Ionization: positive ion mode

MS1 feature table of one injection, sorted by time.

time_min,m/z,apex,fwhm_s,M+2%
4.12,569.518,2.5e4,2,-
4.12,573.519,2.5e4,2,-
4.12,571.363,2.2e4,2,-
4.12,574.010,2.2e4,2,-
4.12,859.034,1.8e4,2,-
4.12,569.030,1.6e4,2,-
4.12,848.022,1.6e4,2,-
4.12,684.617,1.5e4,2,-
4.12,573.843,1.4e4,2,-
4.12,582.686,1.4e4,2,-
4.12,851.004,1.4e4,1,-
4.12,861.032,1.3e4,2,-
4.12,682.832,1.2e4,2,-
4.12,850.752,1.2e4,1,-
4.12,568.532,1.1e4,2,-
4.12,567.678,1.0e4,2,-
4.12,685.400,9.7e3,1,-
4.12,583.838,9.2e3,2,-
4.12,574.828,8.9e3,1,-
4.13,691.828,3.2e4,2,-
4.13,578.699,2.8e4,2,-
4.13,860.523,2.7e4,2,-
4.13,692.426,2.7e4,2,-
4.13,848.536,2.7e4,2,-
4.13,859.283,2.6e4,2,-
4.13,693.220,2.6e4,2,-
4.13,691.435,2.4e4,2,-
4.13,690.833,2.3e4,2,-
4.13,581.182,2.2e4,2,-
4.13,576.856,2.1e4,2,-
4.13,577.689,2.1e4,2,-
4.13,860.277,1.9e4,2,-
4.13,581.685,1.6e4,1,-
4.13,564.685,1.4e4,2,-
4.13,861.773,1.1e4,2,-
4.13,591.839,1.1e4,2,-
4.13,590.196,1.0e4,2,-
4.13,584.835,1.0e4,2,-
4.13,296.117,7.4e3,1,-
4.13,588.194,3.5e4,2,-
4.13,700.633,3.3e4,2,-
4.13,584.193,3.2e4,2,-
4.13,586.043,3.1e4,2,-
4.13,588.687,2.9e4,2,-
4.13,700.242,2.9e4,2,-
4.13,701.232,2.7e4,2,-
4.13,870.290,2.7e4,2,-
4.13,870.539,2.6e4,2,-
4.13,871.530,2.5e4,2,-
4.13,576.689,2.5e4,2,-
4.13,699.638,2.1e4,2,-
4.13,710.043,2.0e4,2,-
4.13,871.281,1.8e4,2,-
4.13,583.194,1.7e4,2,-
4.13,588.519,1.6e4,1,-
4.13,701.429,1.5e4,2,-
4.13,696.432,1.4e4,2,-
4.13,870.043,1.3e4,1,-
4.13,598.347,1.3e4,1,-
4.13,700.443,1.3e4,1,-
4.13,872.769,1.1e4,2,-
4.13,760.586,1.0e4,11,-
4.13,265.163,6.3e3,2,-
4.14,708.846,3.6e4,2,-
4.14,586.865,3.5e4,2,-
4.14,702.030,3.1e4,1,-
4.14,595.530,2.7e4,2,-
4.14,881.296,2.6e4,2,-
4.14,590.701,2.6e4,2,-
4.14,710.634,2.5e4,2,-
4.14,710.832,2.4e4,2,-
4.14,591.530,2.4e4,2,-
4.14,708.444,2.1e4,2,-
4.14,593.374,1.9e4,2,-
4.14,584.026,1.6e4,2,-
4.14,595.847,1.2e4,2,-
4.14,592.196,1.2e4,2,-
4.14,881.050,1.2e4,1,-
4.14,884.021,1.1e4,1,-
4.14,711.032,1.1e4,2,-
4.14,717.450,3.5e4,2,-
4.14,602.367,3.4e4,2,-
4.14,718.645,3.3e4,2,-
4.14,600.711,2.7e4,2,-
4.14,602.870,2.6e4,2,-
4.14,598.206,2.6e4,2,-
4.14,602.207,2.6e4,2,-
4.14,593.881,2.5e4,2,-
4.14,892.302,2.3e4,2,-
4.14,598.699,2.2e4,2,-
4.14,598.868,2.2e4,2,-
4.14,892.556,2.2e4,2,-
4.14,605.708,2.2e4,2,-
4.14,893.541,2.2e4,2,-
4.14,599.699,2.1e4,2,-
4.14,603.363,2.1e4,2,-
4.14,717.853,2.1e4,2,-
4.14,717.250,1.9e4,2,-
4.14,893.792,1.9e4,2,-
4.14,591.362,1.8e4,3,-
